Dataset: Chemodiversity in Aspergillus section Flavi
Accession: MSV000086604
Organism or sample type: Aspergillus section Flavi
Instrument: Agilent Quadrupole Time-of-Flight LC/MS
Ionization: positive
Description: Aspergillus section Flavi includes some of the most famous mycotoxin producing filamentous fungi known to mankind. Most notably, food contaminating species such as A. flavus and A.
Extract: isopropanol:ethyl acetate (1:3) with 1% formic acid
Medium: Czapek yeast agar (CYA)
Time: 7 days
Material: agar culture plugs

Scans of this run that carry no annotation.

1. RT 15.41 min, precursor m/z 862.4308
No.	ProductMz	abundance %
1	862.429	100
2	844.417	4
3	844.373	1
4	803.540	1
5	641.289	2
6	640.293	18
7	639.276	1
8	638.587	1
9	638.277	35
10	620.265	1
11	616.668	1
12	610.247	3
13	600.299	10
14	595.260	2
15	587.393	1
16	580.193	2
17	567.192	5
18	566.220	9
19	548.204	1
20	541.173	2
21	531.163	1
22	440.159	2
23	416.134	2
24	292.094	2
25	289.107	1
26	245.125	1
27	188.092	1
28	87.090	2

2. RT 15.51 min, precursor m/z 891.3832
No.	ProductMz	abundance %
1	891.383	100
2	873.371	8
3	669.245	7
4	639.201	8
5	638.195	5
6	620.180	8
7	580.147	2
8	527.120	4
9	512.168	5
10	511.158	4
11	498.155	4
12	475.137	2
13	446.103	24
14	445.087	3
15	410.083	3
16	373.165	63
17	372.157	3
18	356.162	33
19	345.168	3
20	292.095	4
21	289.025	3
22	277.985	2
23	261.076	2
24	222.050	2
25	215.078	21
26	101.070	2

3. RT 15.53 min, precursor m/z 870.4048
No.	ProductMz	abundance %
1	870.402	36
2	646.254	18
3	645.247	8
4	631.258	5
5	630.258	100
6	629.252	19
7	628.244	12
8	627.242	5
9	618.221	4
10	613.251	8
11	580.187	3
12	574.192	14
13	573.189	7
14	545.190	4
15	545.159	4
16	534.156	4
17	473.186	6
18	467.167	3
19	459.122	4
20	455.170	8
21	434.129	4
22	418.124	4
23	415.140	6
24	386.079	6
25	385.080	8
26	334.176	5
27	181.131	4
28	93.069	5

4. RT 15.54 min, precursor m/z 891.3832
No.	ProductMz	abundance %
1	891.383	100
2	873.370	10
3	669.246	13
4	667.231	5
5	639.199	9
6	638.187	7
7	629.253	4
8	628.294	3
9	620.182	7
10	602.168	2
11	578.135	4
12	552.121	4
13	527.124	5
14	512.165	4
15	511.158	2
16	446.103	13
17	445.096	3
18	389.135	3
19	374.169	2
20	373.164	56
21	356.161	21
22	340.125	2
23	318.109	3
24	292.094	5
25	289.024	4
26	262.083	3
27	215.078	17
28	201.099	3

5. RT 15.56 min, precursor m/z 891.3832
No.	ProductMz	abundance %
1	891.383	100
2	873.370	9
3	669.247	6
4	667.229	4
5	639.201	14
6	638.189	4
7	629.255	4
8	620.180	6
9	535.112	2
10	527.123	7
11	512.194	2
12	512.171	4
13	463.103	2
14	446.102	11
15	445.093	2
16	373.164	52
17	356.161	36
18	328.166	2
19	292.093	6
20	289.024	6
21	287.009	2
22	222.051	2
23	215.079	13

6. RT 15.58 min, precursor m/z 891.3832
No.	ProductMz	abundance %
1	891.385	100
2	873.374	10
3	670.241	2
4	669.247	7
5	667.232	4
6	639.201	11
7	638.195	6
8	629.253	2
9	620.180	15
10	602.166	3
11	512.169	3
12	446.103	14
13	374.164	5
14	373.164	71
15	356.162	33
16	354.148	2
17	328.125	2
18	275.093	3
19	215.079	11

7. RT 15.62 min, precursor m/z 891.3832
No.	ProductMz	abundance %
1	891.384	100
2	873.375	13
3	670.247	3
4	669.252	12
5	667.229	5
6	639.199	18
7	638.190	3
8	629.264	4
9	621.181	3
10	620.182	13
11	602.168	6
12	527.127	4
13	512.171	7
14	493.149	4
15	447.104	3
16	446.102	21
17	445.095	8
18	373.164	48
19	357.166	5
20	356.163	29
21	355.025	3
22	302.990	4
23	292.092	3
24	248.069	4
25	243.107	4
26	215.078	13
27	201.062	4
28	60.043	4

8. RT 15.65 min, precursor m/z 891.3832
No.	ProductMz	abundance %
1	891.384	100
2	873.376	13
3	669.251	8
4	667.229	5
5	639.200	28
6	638.194	16
7	620.180	15
8	553.126	4
9	533.339	4
10	512.162	4
11	511.154	5
12	498.148	3
13	496.171	5
14	475.137	3
15	455.103	4
16	447.111	3
17	446.102	10
18	445.091	9
19	373.165	83
20	356.162	44
21	354.151	6
22	294.888	3
23	292.092	5
24	287.007	5
25	275.090	4
26	260.067	6
27	252.061	3
28	215.077	12

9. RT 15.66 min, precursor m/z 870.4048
No.	ProductMz	abundance %
1	870.404	92
2	646.252	22
3	630.256	100
4	629.255	30
5	628.242	36
6	613.258	16
7	611.251	8
8	574.194	25
9	573.195	16
10	502.214	8
11	483.202	9
12	473.179	12
13	450.141	8
14	408.121	10
15	407.117	12
16	406.106	9
17	388.094	11
18	387.089	18
19	359.049	9
20	335.057	11
21	333.042	11
22	323.059	10
23	257.034	13
24	247.047	9
25	207.148	14
26	205.134	22
27	165.100	9
28	139.085	14

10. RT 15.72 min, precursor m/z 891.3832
No.	ProductMz	abundance %
1	891.380	100
2	873.373	15
3	728.524	10
4	669.247	9
5	667.226	9
6	639.199	14
7	638.188	8
8	620.176	12
9	608.220	4
10	523.189	6
11	512.165	11
12	511.157	4
13	509.116	5
14	446.103	14
15	429.096	8
16	424.010	4
17	401.072	4
18	391.032	9
19	389.135	4
20	375.172	9
21	373.166	50
22	356.160	48
23	301.025	4
24	292.094	8
25	283.263	4
26	274.083	8
27	189.098	6
28	149.031	5

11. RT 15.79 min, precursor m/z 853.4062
No.	ProductMz	abundance %
1	853.406	65
2	629.255	100
3	612.258	7
4	594.240	13
5	586.198	7
6	570.201	6
7	568.227	8
8	502.221	10
9	502.148	13
10	485.219	37
11	475.196	11
12	467.210	14
13	441.192	6
14	427.182	7
15	422.077	8
16	414.159	9
17	405.104	10
18	334.177	6
19	306.023	11
20	287.946	7
21	279.072	7
22	277.062	24
23	261.067	10
24	226.083	8
25	221.036	7
26	207.153	6
27	207.019	7
28	203.995	8

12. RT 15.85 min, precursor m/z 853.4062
No.	ProductMz	abundance %
1	853.406	88
2	630.263	9
3	629.255	100
4	612.256	5
5	594.240	14
6	568.228	9
7	500.162	6
8	485.223	7
9	467.208	12
10	460.205	9
11	389.107	10
12	378.043	5
13	353.189	5
14	350.175	10
15	320.344	8
16	308.039	6
17	282.020	5
18	281.012	8
19	279.079	9
20	277.063	13
21	257.012	6
22	253.107	6
23	238.043	5
24	214.087	10
25	208.151	7
26	207.149	13
27	205.129	7
28	165.103	6
